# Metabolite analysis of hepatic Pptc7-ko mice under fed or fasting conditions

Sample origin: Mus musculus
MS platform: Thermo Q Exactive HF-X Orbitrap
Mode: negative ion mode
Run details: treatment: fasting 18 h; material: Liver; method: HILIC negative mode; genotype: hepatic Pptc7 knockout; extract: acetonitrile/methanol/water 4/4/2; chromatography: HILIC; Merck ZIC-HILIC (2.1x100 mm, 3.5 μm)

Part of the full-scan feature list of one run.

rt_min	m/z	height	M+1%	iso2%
19.16	173.0003	5.2e5	-	-
19.17	155.1279	5.2e5	-	-
19.19	96.9686	9.4e5	-	-
19.21	120.0373	1.0e6	-	-
19.22	140.9853	1.2e6	-	-
19.22	155.1247	1.1e6	-	-
19.22	173.1036	8.0e5	-	-
19.22	96.9765	7.8e5	-	-
19.22	141.1236	5.4e5	-	-
19.24	136.9903	2.3e6	-	-
19.24	172.9153	5.5e5	-	-
19.30	84.9501	1.3e6	-	-
19.31	95.9791	1.3e6	-	-
19.31	155.0365	8.0e5	-	-
19.33	115.0391	5.8e5	-	-
19.34	91.0291	1.1e6	-	-
19.43	76.9689	8.5e5	-	-
19.46	74.0237	5.9e5	-	-
19.47	154.9664	8.0e5	-	-
19.54	154.8760	2.3e6	-	-
19.54	172.8100	1.6e6	-	-
19.54	140.9077	1.2e6	-	-
19.54	155.1279	1.0e6	-	-
19.54	232.6944	8.0e5	-	-
19.54	173.1068	7.1e5	-	-
19.54	141.1262	5.6e5	-	-
19.56	136.9902	2.3e6	-	-
19.56	154.9645	7.1e5	-	-
19.61	88.9870	1.3e6	-	-
19.61	155.0359	8.2e5	-	-
19.61	236.9919	5.9e5	-	-
19.63	91.0291	1.1e6	-	-
19.69	136.9902	2.1e6	-	-
19.69	101.0234	7.3e5	-	-
19.69	232.6941	5.2e5	-	-
19.70	201.0249	2.9e6	-	-
19.70	155.1280	5.8e5	-	-
19.72	76.9688	8.0e5	-	-
19.74	155.1252	1.4e6	-	-
19.74	173.1036	1.0e6	-	-
